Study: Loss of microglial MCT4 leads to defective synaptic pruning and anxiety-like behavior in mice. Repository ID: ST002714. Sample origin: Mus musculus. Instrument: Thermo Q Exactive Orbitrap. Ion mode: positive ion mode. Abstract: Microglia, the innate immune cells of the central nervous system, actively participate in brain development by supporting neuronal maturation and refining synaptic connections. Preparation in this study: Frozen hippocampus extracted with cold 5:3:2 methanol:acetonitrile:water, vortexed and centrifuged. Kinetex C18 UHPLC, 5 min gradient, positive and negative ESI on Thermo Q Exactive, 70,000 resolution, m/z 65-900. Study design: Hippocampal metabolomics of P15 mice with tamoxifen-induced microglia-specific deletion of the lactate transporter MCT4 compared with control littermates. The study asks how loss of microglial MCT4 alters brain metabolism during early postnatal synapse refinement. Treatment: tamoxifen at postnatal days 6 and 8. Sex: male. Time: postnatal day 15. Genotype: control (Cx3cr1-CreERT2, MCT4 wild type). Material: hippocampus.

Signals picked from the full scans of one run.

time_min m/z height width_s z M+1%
0.04 81.521 3.0e6 2 - -
0.08 90.526 1.3e7 8 - -
0.08 83.060 1.1e7 12 - -
0.08 131.974 6.1e6 4 - -
0.08 98.512 1.9e7 9 - -
0.09 70.013 1.4e6 3 - -
0.14 70.013 1.3e6 1 - -
0.17 98.512 1.9e7 4 - -
0.17 131.974 6.5e6 5 - -
0.17 89.507 3.9e6 5 - -
0.17 70.013 1.3e6 3 - -
0.19 110.020 2.2e7 23 1 0
0.21 159.969 3.5e6 6 - -
0.22 70.013 1.3e6 11 - -
0.25 98.512 2.0e7 5 - -
0.27 113.964 1.8e7 8 - -
0.27 102.034 1.5e7 17 - -
0.27 90.526 1.2e7 5 1 0
0.27 109.023 1.4e6 20 - -
0.31 98.512 2.0e7 6 - -
0.31 83.060 8.4e6 2 - -
0.31 89.507 4.4e6 7 - -
0.35 81.521 2.6e6 2 - -
0.35 89.507 3.7e6 1 - -
0.39 113.964 1.8e7 5 - -
0.39 90.526 1.2e7 4 1 0
0.39 159.969 3.8e6 6 - -
0.39 89.507 3.6e6 2 - -
0.40 83.061 1.0e7 2 - -
0.44 110.020 2.1e7 2 - -
0.44 98.512 1.9e7 4 - -
0.44 90.526 1.2e7 4 - -
0.46 83.060 7.4e6 1 - -
0.46 70.013 1.3e6 6 - -
0.48 98.512 2.0e7 4 - -
0.48 102.034 1.3e7 5 - -
0.48 83.060 1.0e7 2 - -
0.48 81.521 3.1e6 6 - -
0.51 90.526 1.2e7 4 - -
0.52 83.060 1.1e7 5 - -
0.55 131.974 7.3e6 21 - -
0.55 89.507 5.3e6 9 - -
0.55 113.964 2.1e7 10 - -
0.55 203.223 1.6e7 2 1 10
0.55 159.969 4.4e6 5 - -
0.55 111.020 1.8e6 11 - -
0.55 265.145 8.1e5 3 - -
0.56 98.512 2.3e7 5 - -
0.56 93.602 2.7e6 2 - -
0.56 102.115 2.4e6 2 - -
0.56 85.089 2.0e6 2 - -
0.57 110.020 2.6e7 9 - -
0.57 113.964 2.3e7 3 - -
0.57 146.165 1.8e7 2 1 7
0.57 131.974 7.8e6 3 - -
0.57 129.139 6.0e6 3 1 6
0.57 159.969 4.8e6 3 - -
0.57 110.522 2.0e6 33 - -
0.57 109.023 1.6e6 11 - -
0.57 112.112 1.6e6 2 1 11
0.57 73.586 1.2e6 1 - -
0.57 65.073 1.1e6 2 - -
0.57 102.034 1.2e7 3 - -
0.57 81.521 6.3e6 3 - -
0.58 89.507 6.4e6 2 - -
0.58 83.536 1.1e7 3 - -
0.58 82.014 5.7e6 1 1 12
0.58 70.013 4.2e6 1 - -
0.58 84.960 1.1e6 1 - -
0.59 82.537 7.6e7 2 1 1
0.59 83.038 8.6e6 2 - -
0.59 79.018 5.6e6 2 - -
0.59 83.039 3.4e6 2 - -
0.59 71.029 2.8e6 2 - -
0.59 74.531 2.3e6 2 - -
0.59 74.032 1.9e6 2 - -
0.59 91.028 1.8e6 3 - -
0.59 255.939 1.7e6 2 1 17
0.59 91.543 1.1e6 2 - -
0.59 296.965 1.1e6 2 1 23
0.59 82.022 7.9e5 3 - -
0.60 94.045 9.7e7 2 1 0
0.60 151.035 6.2e7 2 1 3
0.60 123.040 5.9e7 2 1 4
0.60 102.034 3.7e7 2 1 0
0.60 90.526 2.8e7 2 - -
0.60 128.019 2.3e7 2 1 3
0.60 73.532 1.8e7 2 1 1
0.60 94.546 1.8e7 2 - -
0.60 125.986 1.6e7 3 1 2
0.60 81.521 1.4e7 2 - -
0.60 95.044 1.4e7 2 - -
0.60 100.024 1.2e7 2 1 3
0.60 110.009 1.1e7 2 1 3
0.60 124.041 7.7e6 2 1 4
0.60 152.036 7.4e6 2 1 9
0.60 164.067 6.2e6 2 1 4
0.60 265.016 3.4e6 2 1 24
0.60 242.000 2.8e6 2 1 27
0.60 129.020 2.7e6 2 1 9
0.60 118.035 2.6e6 2 - -
0.60 72.081 2.6e6 3 1 5
0.60 239.967 2.0e6 2 1 12
0.60 101.025 2.0e6 2 1 13
0.60 146.030 1.6e6 2 1 13
0.60 102.970 1.2e6 2 - -
0.60 111.010 1.2e6 2 - -
0.60 280.993 1.1e6 2 1 18
0.60 95.546 1.1e6 2 - -
0.60 223.989 1.1e6 2 1 20
0.60 74.034 9.1e5 2 - -
0.60 120.981 7.7e5 2 - -
0.60 167.013 1.8e7 2 1 5
0.60 141.051 7.9e6 2 1 3
0.60 143.997 7.6e6 2 1 3
0.60 97.991 5.2e6 3 1 2
0.60 139.018 4.8e6 2 1 4
0.60 102.536 3.4e6 3 - -
0.60 192.062 1.8e6 2 1 9
0.60 169.046 1.4e6 2 1 14
0.60 89.107 1.4e6 2 - -
0.60 116.002 1.3e6 3 - -
0.60 271.916 1.2e6 3 - -
0.60 257.977 1.0e6 2 1 13
0.60 142.052 9.2e5 2 - -
0.60 190.979 7.8e5 2 - -
0.61 79.018 4.7e6 1 - -
0.61 111.039 3.3e6 2 - -
0.61 88.023 9.9e5 5 - -
0.61 82.537 5.2e7 2 - -
0.61 147.113 2.0e7 2 1 6
0.61 130.086 1.1e7 2 1 5
0.61 84.081 3.1e6 2 - -
0.61 114.061 1.1e6 2 - -
0.62 156.077 8.3e6 1 1 7
0.62 169.095 1.2e6 2 - -
0.62 123.594 9.4e5 2 - -
0.62 207.051 1.3e6 1 - -
0.62 320.869 1.0e6 2 - -
0.62 191.077 1.0e6 1 - -
0.62 304.895 9.0e5 2 - -
0.63 175.119 7.1e6 3 1 5
0.63 90.977 5.8e6 2 - -
0.63 226.952 2.3e6 2 - -
0.63 378.900 1.1e6 2 - -
0.63 122.925 4.1e7 1 1 1
0.63 274.873 1.8e7 1 1 3
0.63 258.899 1.5e7 1 - -
0.63 242.926 9.1e6 2 1 4
0.63 290.847 7.9e6 1 - -
0.63 190.912 7.6e6 1 - -
0.63 206.886 5.9e6 1 - -
0.63 189.160 5.2e6 2 1 9
0.63 342.861 4.8e6 1 - -
0.63 410.848 4.7e6 1 - -
0.63 106.951 4.4e6 2 - -
0.63 426.822 4.2e6 1 - -
0.63 494.810 3.8e6 1 - -
0.63 326.887 3.5e6 1 - -
0.63 478.836 3.4e6 1 - -
0.63 394.874 3.1e6 2 - -
0.63 358.835 3.0e6 1 - -
0.63 510.784 2.8e6 1 - -
0.63 174.938 2.3e6 2 - -
0.63 292.845 2.2e6 1 - -
0.63 260.898 2.1e6 1 - -
0.63 442.796 2.0e6 1 - -
0.63 462.862 1.8e6 2 - -
0.63 578.771 1.8e6 1 - -
0.63 546.823 1.6e6 1 - -
0.63 630.785 1.5e6 1 - -
0.63 158.964 1.3e6 2 - -
0.63 428.820 1.3e6 1 - -
0.63 208.884 1.2e6 1 - -
0.63 310.913 1.2e6 2 - -
0.63 526.757 1.2e6 1 - -
0.63 192.910 1.1e6 1 - -
0.63 84.911 1.0e6 2 - -
0.63 496.808 1.0e6 1 - -
0.63 512.782 1.0e6 1 - -
0.63 614.811 9.6e5 1 - -
0.63 344.859 9.0e5 1 - -
0.63 412.846 8.9e5 1 - -
0.63 530.849 8.7e5 1 - -
0.63 79.990 7.8e5 1 - -
0.63 360.833 7.7e5 1 - -
0.64 219.027 1.9e6 1 - -
0.64 201.964 1.2e6 1 - -
0.65 104.107 1.9e8 2 1 0
0.65 185.032 1.6e7 1 - -
0.65 105.110 1.1e7 2 1 4
0.65 106.050 9.6e6 1 1 3
0.65 169.059 8.9e6 1 - -
0.65 201.934 8.5e6 1 - -
0.65 185.960 8.0e6 1 - -
0.65 222.029 6.2e6 2 - -
0.65 76.039 4.1e6 3 - -
0.65 169.986 3.9e6 1 - -
0.65 206.055 3.5e6 2 - -
0.65 203.053 2.5e6 3 - -
0.65 179.982 2.4e6 2 - -
0.65 296.066 1.6e6 1 - -
0.65 348.930 1.5e6 1 - -
0.65 332.956 1.2e6 1 - -
0.65 203.932 1.0e6 1 - -
0.65 151.048 8.7e5 1 - -
0.66 148.004 2.8e7 2 1 2
0.66 163.978 2.1e7 2 - -
0.66 83.060 1.1e7 3 - -
0.66 102.055 5.2e6 1 1 5
0.66 137.071 5.2e6 1 1 7
0.66 398.033 3.5e6 2 - -
0.66 523.048 2.3e6 1 - -
0.66 69.034 2.0e6 2 - -
0.66 414.008 1.9e6 2 - -
0.66 273.018 1.3e6 2 - -
0.66 435.989 1.1e6 2 - -
0.66 165.977 1.1e6 2 - -
0.66 101.071 9.1e5 2 - -
0.66 414.037 8.9e5 2 - -
0.66 331.070 8.6e5 2 - -
0.66 132.520 8.6e5 3 - -
0.66 289.023 8.5e5 3 - -
0.66 148.061 2.2e8 2 1 5
0.66 104.071 1.6e8 2 1 4
0.66 130.050 1.2e8 2 1 5
0.66 147.077 9.7e7 2 1 5
0.66 162.113 7.8e7 2 1 6
0.66 126.022 7.5e7 3 1 2
0.66 184.073 5.3e7 2 1 5
0.66 87.044 3.1e7 1 1 3
0.66 86.060 2.7e7 1 1 4
0.66 84.044 1.7e7 2 1 5
0.66 134.045 1.6e7 3 1 4
0.66 120.066 1.0e7 2 - -
0.66 142.027 7.9e6 4 - -
0.66 251.037 4.0e6 2 - -
0.66 258.110 3.4e6 2 - -
0.66 523.104 3.1e6 2 - -
0.66 88.039 2.3e6 3 - -
0.66 539.021 2.2e6 1 1 13
0.66 118.061 2.2e6 1 - -
0.66 186.016 2.2e6 2 - -
0.66 170.043 2.2e6 3 - -
0.66 267.041 1.7e6 2 - -
0.66 176.103 1.6e6 1 - -
0.66 110.027 1.5e6 2 - -
0.66 773.078 1.5e6 1 - -
0.66 648.119 1.2e6 1 - -
0.66 259.059 1.2e6 2 - -
0.66 517.070 1.1e6 2 - -
0.66 159.077 1.1e6 2 - -
0.66 429.970 9.9e5 2 - -
0.67 90.055 2.7e7 2 1 4
0.67 273.075 3.1e6 2 1 8
0.67 132.077 3.0e9 2 1 0
0.67 133.080 1.4e8 2 1 1
0.67 133.074 3.2e7 2 1 3
0.67 118.086 1.3e7 2 - -
0.67 114.066 1.2e7 1 1 4
0.67 263.146 9.7e6 2 1 8
0.67 74.060 7.5e6 2 1 3
0.67 170.033 5.0e6 1 - -
0.67 154.059 4.2e6 1 - -
0.67 129.066 2.8e6 2 - -
0.67 249.156 2.3e6 2 - -
0.67 220.968 2.1e6 3 - -
0.67 131.501 1.7e6 3 - -
0.67 123.515 9.0e5 3 - -
0.67 152.014 7.6e5 3 - -
0.68 146.118 1.8e7 1 1 7
0.68 298.993 1.2e6 3 - -
0.68 116.071 3.9e7 1 1 6
0.68 89.507 2.2e6 3 - -
0.68 70.065 2.2e6 1 - -
0.68 310.113 1.2e6 2 - -
0.68 324.059 9.4e5 3 - -
0.69 244.093 3.5e6 1 - -
0.69 112.051 2.4e6 3 - -
0.69 348.070 2.5e7 2 1 10
0.69 74.097 4.0e6 1 - -
0.69 263.016 1.5e6 2 - -
0.69 370.052 1.5e6 1 - -
0.70 83.060 1.1e7 2 - -
0.70 247.042 3.4e6 3 1 8
0.70 137.046 1.4e8 2 1 6
0.70 308.091 1.3e8 2 1 11
0.70 123.055 5.9e7 2 1 6
0.70 204.123 3.7e7 1 1 8
0.70 160.133 2.7e7 1 1 8
0.70 118.086 2.6e7 2 1 5
0.70 182.081 1.4e7 1 1 8
0.70 269.088 1.3e7 1 1 9
0.70 146.093 9.5e6 1 1 4
0.70 72.081 7.1e6 2 - -
0.70 177.040 5.8e6 1 1 6
0.70 349.055 5.0e6 3 1 9
0.70 136.076 4.4e6 1 1 8
0.70 133.032 4.1e6 1 - -
0.70 241.155 3.6e6 1 1 10
0.70 165.055 3.2e6 1 - -
0.70 346.047 3.0e6 1 - -
0.70 268.104 3.0e6 1 - -
0.70 130.087 2.9e6 2 - -
0.70 307.044 2.7e6 1 - -
0.70 192.160 2.6e6 1 - -
0.70 194.118 2.5e6 2 - -
0.70 576.172 2.4e6 1 - -
0.70 136.062 2.2e6 2 - -
0.70 284.099 2.0e6 1 - -
0.70 277.103 2.0e6 2 1 10
0.70 364.065 1.8e6 3 1 10
0.70 349.118 1.4e6 1 - -
0.70 307.083 1.4e6 1 - -
0.70 141.019 1.4e6 1 - -
0.70 248.149 1.4e6 1 - -
0.70 615.176 1.3e6 1 - -
0.70 113.035 1.2e6 1 - -
0.70 129.018 1.2e6 1 - -
0.70 119.049 1.1e6 1 - -
0.70 229.155 1.0e6 1 - -
0.70 271.985 9.8e5 3 - -
0.70 231.170 8.7e5 1 - -
0.70 433.106 8.6e5 1 - -
0.70 147.044 8.2e5 1 - -
0.70 656.138 8.2e5 1 - -
0.70 217.130 7.9e5 2 - -
0.70 400.158 7.9e5 2 - -
0.70 175.002 7.8e5 2 - -
0.71 150.059 1.4e7 1 1 5
0.71 176.056 1.3e7 3 1 6
0.71 198.038 9.0e6 4 1 6
0.71 330.073 6.4e6 2 1 10
0.71 158.045 3.7e6 2 1 5
0.71 291.070 3.1e6 2 1 11
0.71 159.028 2.4e6 2 - -
0.71 146.027 1.9e6 3 - -
0.71 138.043 1.7e6 1 - -
0.71 214.011 1.4e6 2 - -
0.71 261.058 1.3e6 4 1 10
0.71 149.024 1.2e6 3 - -
0.71 153.041 8.9e5 2 - -
0.71 104.053 7.7e5 1 - -
0.71 199.021 7.7e5 1 - -
0.71 313.012 7.6e5 3 - -
0.72 98.984 3.5e6 13 - -
0.72 153.139 8.7e5 3 - -
0.72 83.060 1.8e7 4 - -
0.72 172.957 3.8e6 3 1 4
0.72 283.019 1.9e6 6 1 8
0.73 89.507 3.5e6 2 - -
0.73 102.034 1.2e7 2 - -
0.73 98.512 1.1e7 2 - -
0.73 81.521 2.7e6 3 - -
0.75 132.102 9.2e6 3 1 5
0.75 90.526 7.2e6 3 - -
0.75 89.507 3.8e6 1 - -
0.75 169.006 2.3e6 5 - -
0.75 86.097 2.2e6 3 - -
0.75 110.522 1.6e6 5 - -
0.75 97.534 1.0e6 6 - -
0.76 83.060 1.2e7 2 - -
0.76 113.964 9.1e6 5 - -
0.76 218.984 1.1e6 7 - -
0.76 127.980 4.0e6 6 1 3
0.76 145.990 2.0e6 6 - -
0.76 234.957 2.0e6 7 - -
0.76 105.520 8.7e5 6 - -
0.76 193.930 7.8e5 53 - -
0.78 89.507 3.4e6 6 - -
0.79 83.060 1.2e7 1 - -
0.79 81.521 2.6e6 3 - -
0.80 371.037 7.6e5 9 1 12
0.83 102.034 9.8e6 2 - -
0.83 307.083 1.9e6 3 2 24
0.84 227.011 2.8e6 5 1 6
0.84 159.028 1.9e6 3 1 5
0.84 110.522 1.2e6 1 - -
0.84 83.060 1.3e7 4 - -
0.84 176.056 1.0e7 4 - -
0.84 158.045 2.8e6 3 - -
0.84 271.001 1.5e6 5 1 9
0.84 148.532 1.3e6 5 - -
0.84 137.024 9.8e5 4 - -
0.85 90.526 8.9e6 3 - -
0.85 159.969 2.5e6 8 - -
0.86 83.060 9.4e6 3 - -
0.86 81.521 2.3e6 4 - -
0.88 90.526 9.9e6 3 - -
0.90 98.512 1.5e7 2 - -
0.91 113.964 1.5e7 12 - -
0.91 102.034 1.1e7 7 - -
0.91 89.507 3.6e6 5 - -
0.91 159.969 2.9e6 6 - -
0.91 81.521 2.6e6 1 - -
0.91 182.081 1.8e6 6 1 9
0.92 98.512 1.7e7 2 - -
0.93 90.526 1.0e7 3 - -
0.96 305.098 2.0e6 8 1 13
0.97 132.102 5.9e6 2 1 6
